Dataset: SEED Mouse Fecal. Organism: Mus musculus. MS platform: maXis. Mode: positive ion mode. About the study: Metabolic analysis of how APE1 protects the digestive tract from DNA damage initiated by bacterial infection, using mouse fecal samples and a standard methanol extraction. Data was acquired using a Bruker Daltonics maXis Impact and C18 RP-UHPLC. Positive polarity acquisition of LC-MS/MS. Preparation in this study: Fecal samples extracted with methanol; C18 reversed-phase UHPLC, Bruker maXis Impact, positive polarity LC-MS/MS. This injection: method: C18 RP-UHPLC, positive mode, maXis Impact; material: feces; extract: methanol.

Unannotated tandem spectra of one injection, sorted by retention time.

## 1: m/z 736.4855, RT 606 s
117.090  0.052
123.039  0.081
123.077  0.030
133.085  0.058
137.054  0.053
175.129  0.031
177.111  0.050
181.080  0.038
183.064  0.023
195.097  0.041
197.076  0.066
199.094  0.030
209.076  0.036
211.092  0.035
213.108  0.025
223.092  0.033
235.128  0.027
237.108  0.031
255.117  0.069
271.112  0.030
283.113  0.025
309.125  0.025
309.167  0.026
325.156  0.024
329.150  0.042
341.152  0.026
343.168  0.023
345.143  0.023
357.147  0.024
403.189  0.033
403.242  0.025
405.239  0.024
427.225  0.023
439.273  0.023
461.281  0.024
736.484  1.000

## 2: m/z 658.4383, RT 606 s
117.090  0.043
123.040  0.217
125.021  0.038
137.055  0.100
139.070  0.037
175.129  0.037
179.065  0.049
179.104  0.037
181.081  0.139
183.059  0.038
193.083  0.061
195.095  0.068
197.076  0.080
209.078  0.088
211.091  0.035
235.130  0.036
237.106  0.062
255.117  0.109
271.115  0.038
293.131  0.035
295.152  0.052
307.146  0.042
313.159  0.078
329.153  0.131
337.160  0.038
339.138  0.035
341.152  0.085
343.166  0.049
366.227  0.037
369.181  0.038
385.178  0.055
403.192  0.039
655.348  0.038
655.554  0.080
656.559  0.040
658.435  1.000

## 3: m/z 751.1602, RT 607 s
89.058  0.056
99.079  0.045
103.073  0.027
117.089  0.043
123.040  0.101
123.079  0.039
133.085  0.068
137.056  0.043
147.100  0.030
159.137  0.035
177.109  0.027
181.081  0.055
191.123  0.029
193.080  0.047
197.077  0.069
209.077  0.036
211.093  0.048
221.136  0.027
235.129  0.028
237.108  0.034
251.125  0.027
253.141  0.034
255.118  0.041
329.154  0.051
349.191  0.037
369.180  0.036
387.193  0.034
389.234  0.032
403.185  0.044
418.248  0.028
447.288  0.035
476.291  0.028
505.320  0.057
534.323  0.029
749.409  0.027
751.158  1.000

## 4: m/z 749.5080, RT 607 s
89.059  0.569
117.089  0.492
123.040  1.000
133.085  0.894
137.055  0.604
175.129  0.444
177.111  0.431
179.104  0.365
181.080  0.550
193.081  0.372
195.098  0.759
197.076  0.793
209.077  0.578
223.091  0.385
237.107  0.478
251.123  0.440
253.100  0.410
253.138  0.365
255.118  0.797
307.148  0.345
311.143  0.435
329.152  0.768
369.185  0.488
385.178  0.485
387.194  0.564
389.245  0.364
403.188  0.659
443.219  0.436
447.283  0.643
505.325  0.501
563.357  0.364
621.403  0.526
679.451  0.488
745.813  0.406
747.397  0.350
747.569  0.412

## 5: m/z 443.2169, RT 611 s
109.098  0.095
111.041  0.086
111.080  0.088
121.060  0.107
123.040  1.000
123.078  0.217
124.042  0.088
125.015  0.087
137.054  0.247
138.059  0.093
139.071  0.099
163.071  0.106
164.080  0.118
165.049  0.141
179.065  0.106
179.101  0.150
181.080  0.362
183.059  0.294
193.079  0.118
195.096  0.235
197.075  0.394
209.075  0.237
235.125  0.177
237.104  0.312
237.138  0.102
239.120  0.095
251.083  0.113
251.122  0.153
253.137  0.133
255.116  0.420
265.097  0.081
295.143  0.154
311.140  0.183
313.156  0.122
441.207  0.089
443.215  0.197

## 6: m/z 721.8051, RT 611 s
99.080  0.035
123.039  0.115
123.078  0.030
137.054  0.067
153.049  0.035
157.120  0.038
175.131  0.030
181.080  0.058
183.060  0.041
193.081  0.035
195.094  0.046
197.076  0.070
211.091  0.057
223.092  0.037
237.106  0.044
251.122  0.030
253.139  0.028
255.117  0.061
267.116  0.030
313.190  0.034
329.152  0.060
351.211  0.027
374.219  0.038
385.176  0.027
387.197  0.029
399.197  0.037
403.187  0.062
417.201  0.029
432.263  0.051
447.283  0.057
461.279  0.030
505.323  0.040
519.324  0.028
577.357  0.033
719.569  0.032
721.805  1.000

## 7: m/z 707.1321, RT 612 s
99.079  0.038
117.089  0.038
123.039  0.109
137.055  0.070
157.120  0.041
175.130  0.025
177.086  0.032
177.109  0.039
181.080  0.073
193.078  0.039
195.096  0.040
197.075  0.066
209.073  0.029
211.091  0.038
237.106  0.028
251.121  0.030
255.118  0.057
267.117  0.033
313.156  0.029
329.150  0.086
369.182  0.026
380.234  0.027
383.199  0.026
385.177  0.036
387.194  0.035
399.191  0.026
403.191  0.051
409.256  0.031
438.280  0.029
439.266  0.026
447.285  0.038
526.328  0.029
563.364  0.025
679.451  0.031
705.355  0.040
707.131  1.000

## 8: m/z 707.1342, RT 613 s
115.073  0.022
117.090  0.043
123.040  0.077
137.054  0.044
153.051  0.021
179.067  0.023
181.080  0.047
183.063  0.021
193.080  0.026
195.097  0.037
197.075  0.061
209.076  0.039
223.092  0.037
235.127  0.024
237.111  0.038
255.122  0.029
269.132  0.025
271.110  0.031
283.108  0.021
285.125  0.021
329.155  0.043
351.172  0.022
385.180  0.025
387.193  0.044
389.243  0.032
391.230  0.024
403.189  0.042
439.274  0.028
467.301  0.022
468.295  0.029
497.310  0.027
505.324  0.037
563.369  0.030
679.450  0.024
705.586  0.023
707.132  1.000

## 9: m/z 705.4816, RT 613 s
89.057  0.247
99.080  0.266
117.088  0.448
123.040  0.945
137.056  0.338
158.089  0.241
175.130  0.357
179.104  0.300
181.083  0.596
183.060  0.241
193.081  0.367
195.097  0.375
197.076  0.624
209.075  0.333
211.089  0.410
237.106  0.339
255.116  0.411
279.150  0.224
295.150  0.298
329.153  1.000
343.168  0.235
385.178  0.427
389.246  0.290
391.225  0.281
399.191  0.220
403.189  0.298
447.289  0.359
468.290  0.400
671.367  0.275
679.460  0.254
702.123  0.228
702.450  0.230
702.555  0.276
703.358  0.268
703.400  0.404
703.566  0.331

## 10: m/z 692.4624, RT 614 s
99.080  0.024
117.090  0.023
123.040  0.086
123.079  0.028
137.056  0.045
139.073  0.022
179.067  0.021
179.104  0.024
181.081  0.042
183.059  0.026
195.100  0.049
197.076  0.063
209.077  0.036
211.092  0.051
223.090  0.034
237.106  0.034
253.101  0.022
255.117  0.057
309.166  0.022
311.145  0.026
313.159  0.024
329.153  0.061
385.178  0.045
387.196  0.031
388.238  0.025
403.193  0.020
409.263  0.022
417.258  0.021
446.280  0.027
447.287  0.045
563.368  0.022
621.413  0.026
679.454  0.024
689.363  0.021
689.554  0.025
692.459  1.000

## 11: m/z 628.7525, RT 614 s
117.089  0.040
123.040  0.158
123.078  0.040
137.056  0.083
179.066  0.064
179.103  0.038
181.082  0.083
183.062  0.039
193.081  0.061
195.097  0.066
197.075  0.077
209.074  0.058
211.091  0.052
223.090  0.037
237.106  0.046
255.119  0.099
267.120  0.052
295.148  0.051
307.147  0.033
311.140  0.048
313.158  0.059
325.156  0.034
329.154  0.137
341.154  0.053
345.151  0.034
351.220  0.035
389.246  0.034
409.263  0.068
438.282  0.038
447.287  0.058
467.303  0.036
496.322  0.035
505.334  0.064
563.369  0.053
621.411  0.049
628.753  1.000

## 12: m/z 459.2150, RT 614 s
111.079  0.126
121.061  0.124
121.100  0.108
123.040  1.000
123.079  0.244
137.056  0.579
138.063  0.297
139.073  0.138
151.071  0.098
164.079  0.107
179.065  0.232
181.082  0.440
183.060  0.325
193.081  0.239
195.098  0.293
197.075  0.396
209.077  0.154
211.090  0.152
223.093  0.143
235.129  0.119
237.107  0.366
237.143  0.113
239.085  0.115
251.124  0.163
253.105  0.188
253.139  0.122
255.118  0.782
269.132  0.279
271.111  0.115
293.135  0.098
311.142  0.101
329.154  0.207
403.309  0.135
457.237  0.137
457.340  0.226
459.221  0.204

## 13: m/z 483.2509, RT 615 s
109.100  0.149
121.060  0.275
123.040  1.000
123.080  0.240
137.056  0.456
139.075  0.198
153.052  0.186
165.050  0.186
165.086  0.155
177.087  0.224
179.066  0.153
181.081  0.592
183.061  0.151
193.082  0.260
193.114  0.166
195.098  0.199
197.076  0.262
209.074  0.324
221.114  0.229
223.092  0.399
235.129  0.424
237.107  0.752
239.087  0.239
249.106  0.192
251.087  0.179
251.121  0.276
253.138  0.183
255.116  0.310
267.119  0.218
277.135  0.173
293.167  0.175
295.149  0.387
325.157  0.172
351.176  0.261
481.236  0.232
483.252  0.339

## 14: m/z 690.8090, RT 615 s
117.088  0.194
123.040  0.792
137.056  0.542
157.119  0.292
179.065  0.202
179.102  0.207
181.081  0.569
193.084  0.287
195.096  0.527
197.077  0.610
209.077  0.458
211.091  0.212
223.091  0.311
237.109  0.317
251.123  0.201
255.120  0.605
267.115  0.212
295.146  0.271
311.143  0.249
327.141  0.209
329.154  1.000
341.154  0.213
369.186  0.198
385.180  0.462
387.196  0.419
389.242  0.214
417.257  0.247
447.287  0.259
475.305  0.210
504.320  0.181
505.334  0.192
563.375  0.223
679.456  0.210
687.453  0.183
687.578  0.206
688.558  0.243

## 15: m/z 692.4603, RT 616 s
117.088  0.026
121.060  0.026
123.040  0.071
123.117  0.033
137.055  0.049
179.103  0.026
181.081  0.076
193.081  0.043
195.096  0.062
197.078  0.066
209.077  0.048
211.091  0.046
223.091  0.029
235.128  0.031
237.108  0.030
251.122  0.030
253.142  0.025
255.117  0.084
267.118  0.030
271.115  0.036
295.147  0.033
297.127  0.028
313.160  0.030
329.156  0.116
345.145  0.027
369.186  0.027
385.178  0.041
387.196  0.052
388.237  0.030
389.247  0.033
417.259  0.035
447.292  0.037
679.461  0.031
689.384  0.029
689.560  0.035
692.460  1.000

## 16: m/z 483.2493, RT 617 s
109.100  0.180
121.061  0.247
123.041  1.000
123.115  0.139
137.055  0.360
153.049  0.130
163.071  0.190
164.078  0.154
177.087  0.233
179.065  0.290
179.103  0.221
181.082  0.556
193.082  0.362
195.099  0.285
197.077  0.284
209.077  0.348
211.092  0.140
221.112  0.243
223.092  0.241
235.128  0.354
237.108  0.419
251.122  0.204
253.100  0.155
255.119  0.327
267.119  0.220
277.139  0.195
281.133  0.133
291.154  0.203
293.134  0.215
293.168  0.162
295.149  0.244
335.178  0.166
351.173  0.213
481.233  0.266
481.273  0.170
483.250  0.190

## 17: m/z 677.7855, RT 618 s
117.090  0.048
123.040  0.091
137.055  0.032
165.051  0.032
175.132  0.025
179.066  0.032
181.083  0.051
193.083  0.025
195.097  0.036
197.076  0.068
209.076  0.056
223.092  0.044
237.109  0.037
253.099  0.026
255.116  0.060
271.111  0.041
307.149  0.028
313.157  0.025
329.154  0.053
341.154  0.035
351.174  0.025
361.220  0.025
369.186  0.034
387.195  0.034
403.188  0.028
419.257  0.031
431.279  0.025
447.291  0.030
505.326  0.034
511.330  0.025
621.412  0.031
675.185  0.026
675.463  0.040
675.521  0.029
675.568  0.030
677.785  1.000

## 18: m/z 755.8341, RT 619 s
99.079  0.025
103.074  0.025
115.075  0.024
117.090  0.046
123.040  0.092
133.083  0.065
137.057  0.055
151.080  0.021
175.132  0.020
181.082  0.032
193.083  0.035
195.098  0.035
197.077  0.043
209.076  0.036
211.093  0.035
221.112  0.022
223.090  0.034
235.125  0.025
237.107  0.039
253.101  0.024
255.120  0.024
267.122  0.025
269.133  0.025
271.112  0.023
281.133  0.021
295.151  0.033
311.141  0.020
329.152  0.039
367.168  0.023
387.197  0.021
389.255  0.023
432.268  0.021
447.288  0.022
454.278  0.039
753.375  0.025
755.832  1.000

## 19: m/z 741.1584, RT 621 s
89.059  0.039
115.073  0.022
117.090  0.032
123.042  0.064
133.083  0.027
137.055  0.065
151.080  0.027
175.130  0.029
177.111  0.029
179.067  0.023
181.081  0.050
193.082  0.031
195.096  0.033
197.077  0.031
199.092  0.022
209.077  0.031
223.091  0.027
235.128  0.022
237.109  0.036
251.126  0.022
255.117  0.033
267.118  0.034
271.114  0.026
311.147  0.027
329.155  0.047
341.156  0.025
367.169  0.026
367.202  0.021
381.183  0.021
385.178  0.021
387.199  0.021
403.196  0.021
419.189  0.021
432.269  0.030
739.340  0.032
741.157  1.000

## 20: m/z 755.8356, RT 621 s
89.059  0.036
117.089  0.047
123.041  0.102
133.085  0.044
137.056  0.047
175.133  0.035
177.110  0.034
179.107  0.033
181.083  0.048
193.081  0.078
195.097  0.051
197.079  0.049
209.076  0.040
211.091  0.063
221.111  0.034
223.090  0.048
235.127  0.033
237.107  0.057
253.102  0.035
255.116  0.052
267.118  0.035
295.150  0.036
323.141  0.036
329.154  0.066
369.191  0.037
381.182  0.033
385.179  0.035
396.235  0.030
397.182  0.035
409.255  0.031
425.262  0.039
467.304  0.042
483.301  0.039
621.407  0.031
737.491  0.038
755.833  1.000

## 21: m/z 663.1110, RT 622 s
117.090  0.045
123.040  0.097
123.080  0.034
137.055  0.061
163.071  0.033
181.082  0.067
183.060  0.061
195.099  0.042
197.078  0.097
209.078  0.054
221.114  0.035
237.107  0.055
251.122  0.035
253.103  0.036
255.119  0.072
267.118  0.034
271.113  0.036
283.112  0.040
311.143  0.034
313.161  0.033
329.153  0.092
341.153  0.056
343.170  0.032
351.219  0.032
357.151  0.035
380.242  0.044
387.194  0.034
389.243  0.039
402.258  0.038
431.273  0.033
433.275  0.038
460.297  0.037
495.264  0.052
551.321  0.032
661.330  0.041
663.111  1.000

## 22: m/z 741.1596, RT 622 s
89.060  0.036
99.080  0.029
117.089  0.030
123.041  0.083
133.085  0.038
137.056  0.058
147.100  0.025
177.110  0.036
179.102  0.030
181.081  0.058
183.061  0.029
193.081  0.026
195.098  0.033
197.076  0.042
207.098  0.027
209.076  0.059
211.090  0.030
223.093  0.042
237.107  0.043
253.101  0.041
255.118  0.040
267.119  0.031
281.134  0.032
295.148  0.034
313.161  0.026
329.152  0.044
351.174  0.034
369.186  0.026
381.185  0.028
447.288  0.030
519.326  0.028
577.364  0.027
679.451  0.030
737.491  0.031
739.366  0.029
741.157  1.000

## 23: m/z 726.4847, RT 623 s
89.059  0.027
109.100  0.024
117.090  0.029
123.040  0.084
133.084  0.028
137.055  0.041
165.089  0.023
175.134  0.023
177.112  0.029
181.082  0.060
193.083  0.027
195.097  0.045
197.077  0.061
209.076  0.042
221.112  0.040
223.092  0.030
235.130  0.029
237.107  0.065
251.122  0.023
253.100  0.026
255.117  0.042
279.118  0.024
295.148  0.025
311.143  0.031
323.143  0.022
329.154  0.041
351.172  0.024
369.186  0.028
381.183  0.029
385.177  0.028
403.184  0.028
410.255  0.025
425.209  0.025
468.297  0.024
685.431  0.042
726.482  1.000

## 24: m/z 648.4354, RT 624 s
117.090  0.044
123.040  0.094
137.056  0.051
179.066  0.028
181.082  0.055
183.061  0.025
193.081  0.031
195.096  0.066
197.076  0.056
209.075  0.044
211.091  0.042
237.107  0.042
251.127  0.025
255.118  0.058
293.133  0.023
295.146  0.022
313.160  0.027
329.155  0.110
341.156  0.041
343.168  0.033
345.144  0.031
380.245  0.032
381.185  0.022
389.248  0.045
409.263  0.035
438.283  0.048
447.291  0.051
467.307  0.028
496.324  0.038
505.330  0.045
525.345  0.024
563.375  0.044
621.407  0.062
645.534  0.031
646.531  0.022
648.435  1.000

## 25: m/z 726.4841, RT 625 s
123.041  0.086
133.085  0.023
137.055  0.035
179.069  0.020
181.083  0.055
193.082  0.042
195.096  0.041
197.075  0.038
209.077  0.034
223.094  0.021
235.128  0.020
237.108  0.045
251.125  0.027
255.117  0.041
267.118  0.019
293.168  0.024
295.148  0.026
313.158  0.023
323.142  0.023
325.157  0.021
329.155  0.037
333.190  0.023
369.186  0.022
410.251  0.024
423.197  0.021
427.226  0.023
439.277  0.037
447.287  0.025
497.316  0.021
505.333  0.021
621.419  0.024
669.577  0.021
679.456  0.022
685.430  0.032
686.432  0.019
726.482  1.000

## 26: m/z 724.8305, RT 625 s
115.074  0.379
117.089  0.527
123.041  1.000
133.085  0.366
137.055  0.762
177.088  0.310
181.081  0.756
193.082  0.537
195.099  0.372
197.075  0.544
209.077  0.419
211.092  0.386
223.092  0.367
237.107  0.732
253.103  0.303
255.121  0.532
295.150  0.411
311.141  0.297
323.142  0.290
325.160  0.282
329.155  0.449
369.186  0.316
385.181  0.290
387.197  0.329
389.247  0.393
403.188  0.293
410.257  0.295
438.285  0.330
439.272  0.280
447.288  0.367
468.295  0.364
526.338  0.362
621.409  0.280
679.445  0.278
685.425  0.347
721.471  0.281

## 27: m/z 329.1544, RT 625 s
95.047  0.116
95.086  0.109
109.100  0.055
111.041  0.069
113.062  0.078
121.061  0.209
121.101  0.108
123.041  0.406
123.079  0.202
123.114  0.073
125.018  0.077
135.113  0.083
137.055  0.288
137.094  0.081
138.064  0.123
139.072  0.076
149.094  0.094
155.062  0.065
163.072  0.072
164.078  0.069
179.106  0.055
181.084  0.365
183.062  0.541
197.076  0.507
197.107  0.073
223.090  0.097
225.069  0.114
237.107  0.089
240.268  0.087
253.103  0.067
255.118  1.000
256.119  0.086
327.172  0.126
327.211  0.096
327.376  0.089
329.154  0.575

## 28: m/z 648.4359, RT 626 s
117.089  0.029
123.041  0.068
137.057  0.049
175.128  0.021
179.065  0.021
181.081  0.036
193.082  0.024
195.096  0.025
197.077  0.068
209.077  0.031
211.092  0.033
237.107  0.032
255.119  0.038
271.116  0.022
295.148  0.024
313.159  0.029
313.195  0.019
325.158  0.020
329.154  0.093
331.204  0.022
341.155  0.047
343.167  0.019
345.154  0.020
380.242  0.043
389.247  0.035
409.263  0.045
438.283  0.050
447.291  0.049
467.305  0.036
505.329  0.049
525.343  0.021
563.367  0.030
621.418  0.053
645.490  0.025
645.539  0.035
648.435  1.000

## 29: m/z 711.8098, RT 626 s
117.090  0.031
123.039  0.062
133.084  0.024
137.055  0.031
164.078  0.021
179.066  0.027
181.083  0.046
193.081  0.025
195.098  0.051
197.076  0.043
209.076  0.028
211.090  0.033
237.107  0.026
253.102  0.029
255.118  0.033
267.116  0.029
271.118  0.022
281.132  0.022
309.164  0.022
329.155  0.059
351.176  0.024
353.186  0.022
369.188  0.028
385.183  0.023
387.196  0.023
403.190  0.025
409.264  0.024
417.260  0.021
438.282  0.024
446.283  0.030
446.782  0.022
447.289  0.022
496.329  0.024
679.454  0.020
709.455  0.020
711.808  1.000

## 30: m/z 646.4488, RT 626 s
117.091  0.249
123.041  0.938
123.080  0.246
137.057  0.586
165.050  0.233
181.082  0.684
193.080  0.297
195.099  0.487
197.076  0.673
209.078  0.390
211.093  0.413
221.113  0.233
237.107  0.402
251.122  0.238
253.101  0.273
255.119  0.594
267.119  0.383
295.146  0.239
311.143  0.343
313.162  0.301
313.197  0.289
329.154  1.000
341.154  0.604
345.148  0.288
389.250  0.761
409.264  0.308
409.766  0.256
438.285  0.409
447.290  0.766
505.333  0.527
563.372  0.530
621.416  0.619
643.537  0.468
644.518  0.234

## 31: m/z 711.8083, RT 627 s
117.090  0.034
123.040  0.095
133.086  0.020
137.056  0.039
151.073  0.022
179.068  0.028
181.079  0.039
193.081  0.030
195.099  0.042
197.076  0.055
209.078  0.032
211.093  0.039
221.113  0.029
223.092  0.036
237.110  0.043
251.123  0.021
253.104  0.021
255.118  0.045
309.163  0.025
325.158  0.024
329.153  0.053
341.155  0.025
351.172  0.025
367.170  0.024
369.181  0.026
389.248  0.021
403.193  0.030
409.260  0.021
417.256  0.029
425.211  0.022
446.280  0.024
447.293  0.025
463.289  0.021
475.304  0.022
679.450  0.029
711.808  1.000

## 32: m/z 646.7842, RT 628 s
117.090  0.247
123.041  0.652
137.056  0.624
153.052  0.255
165.050  0.243
179.066  0.245
181.083  0.376
183.060  0.226
193.082  0.442
195.097  0.507
197.076  0.609
209.077  0.411
211.091  0.231
237.108  0.385
255.118  0.647
267.116  0.287
309.127  0.233
311.142  0.281
313.158  0.282
325.158  0.256
329.154  1.000
341.152  0.391
343.171  0.247
345.148  0.327
389.246  0.417
409.265  0.366
438.285  0.249
447.290  0.382
467.302  0.299
496.331  0.259
505.329  0.456
563.369  0.308
585.522  0.229
621.417  0.296
643.522  0.385
644.525  0.393

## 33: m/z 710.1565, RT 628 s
117.090  0.317
123.040  1.000
133.086  0.350
137.056  0.548
175.131  0.307
179.065  0.378
181.080  0.955
183.061  0.347
191.124  0.330
193.081  0.424
197.075  0.608
209.076  0.723
211.093  0.315
221.110  0.306
223.093  0.436
237.108  0.777
251.123  0.483
253.104  0.463
255.118  0.610
267.116  0.369
329.154  0.814
337.157  0.322
341.156  0.322
385.183  0.376
387.196  0.329
388.240  0.331
403.193  0.407
405.238  0.368
409.264  0.301
417.260  0.443
446.280  0.312
447.288  0.371
533.344  0.389
621.409  0.309
695.446  0.405
707.350  0.296

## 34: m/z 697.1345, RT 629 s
117.089  0.032
123.041  0.096
137.055  0.062
175.130  0.021
179.066  0.028
181.082  0.026
193.082  0.038
195.097  0.025
197.076  0.059
207.097  0.022
209.076  0.038
211.093  0.031
221.115  0.028
223.094  0.026
235.130  0.023
237.109  0.044
251.125  0.029
253.102  0.035
255.118  0.030
271.115  0.024
283.115  0.024
313.158  0.023
329.155  0.040
365.186  0.021
381.183  0.028
385.177  0.022
395.245  0.027
409.263  0.022
419.256  0.022
424.268  0.026
438.287  0.027
447.292  0.028
505.332  0.023
679.450  0.023
695.342  0.041
697.132  1.000

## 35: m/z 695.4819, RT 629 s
117.090  0.527
121.061  0.281
123.041  1.000
123.079  0.334
137.056  0.570
179.069  0.422
181.080  0.530
197.077  0.848
209.075  0.758
211.091  0.357
237.107  0.560
251.124  0.438
253.101  0.325
255.119  0.504
271.113  0.336
295.148  0.340
307.151  0.278
311.141  0.385
313.163  0.444
329.157  0.445
341.155  0.416
369.182  0.342
381.187  0.360
389.249  0.342
409.262  0.338
419.259  0.343
424.268  0.278
433.275  0.384
438.282  0.310
447.289  0.462
453.286  0.359
467.303  0.338
482.308  0.349
482.809  0.286
621.416  0.365
651.428  0.280

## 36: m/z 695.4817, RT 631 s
115.074  0.257
123.040  1.000
137.056  0.578
179.068  0.261
179.103  0.234
181.081  0.445
183.059  0.264
193.081  0.499
195.097  0.377
197.076  0.667
209.076  0.566
211.092  0.434
223.095  0.282
235.129  0.281
237.108  0.463
253.103  0.446
255.117  0.424
267.118  0.334
295.147  0.254
311.144  0.268
323.145  0.237
325.161  0.231
329.156  0.466
337.159  0.278
381.185  0.254
385.179  0.231
387.196  0.270
389.254  0.260
403.193  0.261
419.263  0.359
453.292  0.356
505.329  0.244
535.336  0.272
621.406  0.282
679.454  0.374
693.317  0.336

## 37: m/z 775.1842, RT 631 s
89.059  0.034
117.090  0.034
123.041  0.072
133.086  0.030
137.055  0.060
169.084  0.024
175.129  0.033
177.111  0.024
181.082  0.049
186.121  0.025
193.082  0.041
195.096  0.023
197.077  0.053
209.077  0.038
211.092  0.045
237.105  0.022
253.104  0.030
253.143  0.023
255.119  0.051
267.118  0.041
271.113  0.025
283.113  0.022
385.182  0.027
387.197  0.023
397.179  0.026
399.195  0.028
415.194  0.026
425.260  0.031
443.227  0.027
505.334  0.034
512.321  0.022
541.338  0.024
737.496  0.033
773.363  0.030
773.622  0.029
775.181  1.000

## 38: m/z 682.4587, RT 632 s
117.090  0.038
123.040  0.141
137.055  0.054
164.081  0.027
179.067  0.041
181.082  0.057
193.083  0.035
195.097  0.041
197.076  0.096
207.098  0.027
209.076  0.065
211.092  0.042
223.090  0.041
237.108  0.038
251.086  0.030
251.122  0.042
253.103  0.032
255.118  0.058
267.116  0.048
271.115  0.038
295.149  0.026
309.128  0.028
311.147  0.026
313.156  0.032
323.144  0.050
329.150  0.060
341.155  0.040
367.168  0.031
375.233  0.031
381.187  0.033
389.250  0.032
447.289  0.033
563.375  0.029
679.349  0.030
679.444  0.042
682.458  1.000

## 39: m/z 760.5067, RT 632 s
123.041  0.071
133.085  0.038
137.056  0.048
153.051  0.030
157.121  0.024
165.097  0.024
177.109  0.022
181.081  0.052
186.122  0.023
193.083  0.027
195.096  0.040
197.076  0.058
209.076  0.033
211.095  0.026
221.111  0.025
237.107  0.023
251.121  0.028
253.102  0.035
255.116  0.027
267.117  0.035
295.149  0.022
329.154  0.045
345.152  0.022
385.181  0.035
387.198  0.029
399.197  0.031
403.191  0.044
403.245  0.025
409.262  0.024
415.186  0.023
447.286  0.025
455.220  0.024
490.305  0.029
757.621  0.027
757.668  0.022
760.507  1.000

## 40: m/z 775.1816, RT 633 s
89.060  0.060
117.090  0.052
123.040  0.101
133.085  0.047
137.056  0.048
177.112  0.032
181.081  0.062
183.063  0.040
186.121  0.039
193.083  0.035
195.098  0.033
197.078  0.068
209.077  0.042
211.092  0.053
221.113  0.034
251.121  0.043
253.105  0.037
255.117  0.090
267.117  0.030
311.144  0.035
313.159  0.033
329.155  0.052
385.179  0.054
387.195  0.032
399.197  0.030
415.190  0.036
447.290  0.037
454.284  0.032
459.217  0.039
483.300  0.030
512.320  0.029
563.382  0.029
773.359  0.038
773.497  0.034
773.650  0.033
775.182  1.000
